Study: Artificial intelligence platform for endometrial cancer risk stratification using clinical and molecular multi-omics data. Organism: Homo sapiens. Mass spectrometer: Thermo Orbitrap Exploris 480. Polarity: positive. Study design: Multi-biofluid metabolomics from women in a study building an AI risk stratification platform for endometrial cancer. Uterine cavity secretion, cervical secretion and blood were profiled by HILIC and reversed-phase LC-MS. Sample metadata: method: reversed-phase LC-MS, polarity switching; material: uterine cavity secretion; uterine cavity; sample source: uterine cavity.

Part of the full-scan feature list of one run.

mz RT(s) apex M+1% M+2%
936.682 594 6.7e5 - -
744.590 595 1.1e7 43 22
83.060 595 1.9e6 - -
326.287 595 1.4e6 - -
236.242 595 9.8e5 - -
731.576 595 9.2e5 - -
718.572 595 8.7e5 - -
846.637 595 8.0e5 - -
289.285 595 6.5e5 - -
249.254 595 1.1e7 16 -
263.270 595 7.2e6 17 -
84.510 595 6.9e6 - -
836.616 595 6.3e6 60 -
117.111 595 4.0e6 - -
84.621 595 3.4e6 - -
102.124 595 2.7e6 - -
796.619 595 2.7e6 53 -
101.120 595 2.4e6 - -
818.639 595 2.4e6 49 -
284.295 595 1.9e6 - -
877.699 595 1.9e6 72 -
277.285 595 1.7e6 - -
891.715 595 1.2e6 57 -
268.300 595 1.2e6 - -
665.423 595 1.1e6 - -
84.733 595 8.9e5 - -
876.682 595 7.8e5 - -
753.476 595 6.4e5 - -
355.266 596 6.8e5 - -
854.568 597 6.9e6 58 21
98.984 597 1.9e6 - -
379.297 597 1.3e6 - -
814.622 597 1.0e6 - -
738.608 598 4.6e6 36 -
135.084 598 2.7e6 - -
102.123 598 2.3e6 - -
798.540 598 1.3e6 68 -
684.202 598 1.3e6 57 -
821.621 598 9.9e5 - -
734.570 598 3.5e6 44 -
354.373 598 1.7e6 - -
870.601 598 1.5e6 56 -
87.401 600 5.8e6 - -
114.128 600 2.5e6 - -
130.123 600 1.4e6 - -
463.448 601 6.6e6 33 -
844.652 601 3.3e6 59 18
87.512 601 3.1e6 - -
673.528 601 2.7e6 31 -
903.716 601 2.3e6 56 19
824.554 601 1.9e6 54 -
392.388 601 1.5e6 - -
942.744 601 8.1e5 - -
87.623 601 8.1e5 - -
647.507 601 7.8e5 - -
442.353 601 3.2e6 - -
694.582 601 2.9e6 61 -
72.081 602 1.0e7 - -
804.553 602 2.4e6 61 -
565.566 602 2.2e6 - -
778.537 602 1.6e6 37 -
102.123 603 2.4e6 - -
521.381 603 4.7e6 32 -
537.355 603 3.8e6 33 -
566.570 604 9.5e5 - -
898.718 604 9.4e5 - -
960.755 604 9.3e5 - -
830.569 605 1.2e7 53 -
429.372 605 7.6e6 34 -
431.352 605 2.4e6 - -
532.472 605 1.1e6 - -
788.523 605 8.6e5 68 -
916.729 606 1.4e6 - -
917.732 606 1.4e6 56 -
752.559 606 1.0e6 - -
338.342 607 3.6e6 31 -
650.556 607 2.8e6 46 -
856.584 607 1.9e6 64 -
854.691 607 1.4e6 53 -
872.702 608 1.9e6 53 -
402.373 608 1.5e6 - -
798.563 608 7.2e5 - -
385.274 609 9.3e5 - -
823.640 609 7.3e5 - -
794.605 609 3.3e6 51 -
593.597 609 6.7e5 53 -
135.084 610 2.6e6 - -
102.123 610 2.3e6 - -
102.132 610 2.1e6 - -
828.676 610 1.8e6 50 -
132.132 610 1.2e6 - -
821.602 610 8.4e5 - -
90.091 611 9.2e6 - -
100.112 611 8.8e6 - -
627.534 611 2.7e6 44 -
366.373 611 1.8e6 33 -
810.664 611 1.3e6 79 -
606.529 611 9.4e5 55 -
421.401 611 6.7e5 - -
754.537 612 4.6e6 48 -
